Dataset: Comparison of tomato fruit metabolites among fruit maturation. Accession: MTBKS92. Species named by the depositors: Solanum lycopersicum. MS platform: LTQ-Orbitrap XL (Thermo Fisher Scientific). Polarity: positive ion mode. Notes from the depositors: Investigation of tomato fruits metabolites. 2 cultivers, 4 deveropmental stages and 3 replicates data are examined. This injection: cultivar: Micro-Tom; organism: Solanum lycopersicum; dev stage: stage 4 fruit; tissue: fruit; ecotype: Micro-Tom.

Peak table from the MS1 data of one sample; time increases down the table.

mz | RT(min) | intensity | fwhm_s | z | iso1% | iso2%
327.460 | 0.30 | 4.0e4 | 13 | - | - | -
235.186 | 0.49 | 5.0e4 | 13 | - | - | -
272.941 | 0.67 | 1.0e5 | 5 | - | - | -
160.181 | 0.69 | 2.4e5 | 6 | - | - | -
271.916 | 0.69 | 7.7e4 | 4 | - | - | -
216.951 | 0.71 | 3.6e5 | 5 | - | - | -
255.939 | 0.71 | 3.4e5 | 6 | 1 | 20 | -
269.949 | 0.71 | 3.3e5 | 5 | - | - | -
337.969 | 0.71 | 2.9e5 | 5 | - | - | -
270.945 | 0.71 | 2.6e5 | 5 | - | - | -
312.920 | 0.71 | 2.4e5 | 5 | - | - | -
254.942 | 0.71 | 2.1e5 | 5 | - | - | -
498.906 | 0.71 | 2.1e5 | 7 | - | - | -
227.984 | 0.71 | 2.0e5 | 5 | - | - | -
257.977 | 0.71 | 2.0e5 | 5 | - | - | -
329.005 | 0.71 | 1.6e5 | 5 | - | - | -
311.972 | 0.71 | 1.6e5 | 5 | - | - | -
412.921 | 0.71 | 1.5e5 | 5 | - | - | -
339.967 | 0.71 | 1.4e5 | 5 | - | - | -
280.993 | 0.71 | 1.4e5 | 5 | - | - | -
411.924 | 0.71 | 1.3e5 | 5 | - | - | -
399.907 | 0.71 | 1.3e5 | 7 | - | - | -
300.024 | 0.71 | 1.1e5 | 5 | - | - | -
283.026 | 0.71 | 1.1e5 | 5 | - | - | -
305.075 | 0.71 | 9.9e4 | 5 | - | - | -
130.522 | 0.71 | 9.8e4 | 5 | - | - | -
357.000 | 0.71 | 9.6e4 | 5 | - | - | -
189.760 | 0.71 | 9.4e4 | 23 | - | - | -
386.923 | 0.71 | 8.5e4 | 5 | - | - | -
578.082 | 0.71 | 8.2e4 | 7 | - | - | -
578.141 | 0.71 | 8.0e4 | 8 | - | - | -
231.035 | 0.71 | 7.5e4 | 5 | - | - | -
578.208 | 0.71 | 7.5e4 | 5 | - | - | -
346.955 | 0.71 | 7.2e4 | 9 | - | - | -
189.770 | 0.71 | 6.9e4 | 9 | - | - | -
578.098 | 0.71 | 6.7e4 | 10 | - | - | -
327.463 | 0.71 | 5.6e4 | 5 | - | - | -
218.984 | 0.73 | 3.7e5 | 6 | 1 | 21 | -
216.072 | 0.73 | 3.4e5 | 6 | - | - | -
143.997 | 0.73 | 3.4e5 | 6 | - | - | -
183.963 | 0.73 | 3.2e5 | 5 | - | - | -
184.960 | 0.73 | 3.0e5 | 5 | - | - | -
140.962 | 0.73 | 2.5e5 | 6 | - | - | -
199.148 | 0.73 | 2.3e5 | 9 | - | - | -
327.457 | 0.73 | 2.3e5 | 5 | - | - | -
130.965 | 0.73 | 2.2e5 | 6 | - | - | -
102.970 | 0.73 | 1.9e5 | 6 | - | - | -
190.098 | 0.73 | 1.7e5 | 3 | - | - | -
187.082 | 0.73 | 1.6e5 | 5 | - | - | -
189.736 | 0.73 | 1.4e5 | 7 | - | - | -
189.752 | 0.73 | 1.4e5 | 7 | - | - | -
122.532 | 0.73 | 1.4e5 | 5 | - | - | -
189.744 | 0.73 | 1.3e5 | 9 | - | - | -
263.933 | 0.73 | 1.3e5 | 3 | - | - | -
189.740 | 0.73 | 1.3e5 | 9 | - | - | -
189.729 | 0.73 | 1.3e5 | 6 | - | - | -
189.748 | 0.73 | 1.3e5 | 24 | - | - | -
142.071 | 0.73 | 1.3e5 | 5 | - | - | -
184.986 | 0.73 | 1.2e5 | 6 | - | - | -
174.025 | 0.73 | 1.2e5 | 6 | - | - | -
189.733 | 0.73 | 1.2e5 | 7 | - | - | -
189.756 | 0.73 | 1.2e5 | 7 | - | - | -
189.724 | 0.73 | 1.1e5 | 7 | - | - | -
181.988 | 0.73 | 1.1e5 | 6 | - | - | -
189.717 | 0.73 | 1.0e5 | 6 | - | - | -
160.993 | 0.73 | 1.0e5 | 5 | - | - | -
189.721 | 0.73 | 1.0e5 | 7 | - | - | -
198.374 | 0.73 | 1.0e5 | 9 | - | - | -
578.065 | 0.73 | 9.9e4 | 12 | - | - | -
199.145 | 0.73 | 9.7e4 | 15 | - | - | -
562.838 | 0.73 | 9.3e4 | 5 | - | - | -
117.998 | 0.73 | 8.8e4 | 5 | - | - | -
577.930 | 0.73 | 8.7e4 | 11 | - | - | -
472.245 | 0.73 | 8.7e4 | 7 | - | - | -
578.172 | 0.73 | 8.6e4 | 7 | - | - | -
100.024 | 0.73 | 8.4e4 | 5 | - | - | -
577.989 | 0.73 | 8.3e4 | 9 | - | - | -
189.709 | 0.73 | 8.2e4 | 6 | - | - | -
189.713 | 0.73 | 7.9e4 | 7 | - | - | -
189.773 | 0.73 | 7.9e4 | 5 | - | - | -
189.706 | 0.73 | 7.3e4 | 9 | - | - | -
680.033 | 0.73 | 7.2e4 | 7 | - | - | -
189.702 | 0.73 | 7.0e4 | 6 | - | - | -
796.592 | 0.73 | 6.4e4 | 15 | - | - | -
199.230 | 0.73 | 5.2e4 | 9 | - | - | -
189.697 | 0.73 | 5.0e4 | 10 | - | - | -
198.369 | 0.73 | 4.7e4 | 7 | - | - | -
199.165 | 0.73 | 4.7e4 | 6 | - | - | -
198.377 | 0.73 | 4.2e4 | 11 | - | - | -
112.087 | 0.75 | 3.5e5 | 5 | - | - | -
327.450 | 0.75 | 1.9e5 | 9 | - | - | -
189.739 | 0.75 | 1.2e5 | 13 | - | - | -
189.747 | 0.75 | 1.1e5 | 9 | - | - | -
189.750 | 0.75 | 1.1e5 | 15 | - | - | -
189.743 | 0.75 | 1.0e5 | 13 | - | - | -
189.754 | 0.75 | 1.0e5 | 10 | - | - | -
189.759 | 0.75 | 9.1e4 | 10 | - | - | -
189.767 | 0.75 | 8.8e4 | 9 | - | - | -
189.763 | 0.75 | 8.5e4 | 9 | - | - | -
578.124 | 0.75 | 7.5e4 | 10 | - | - | -
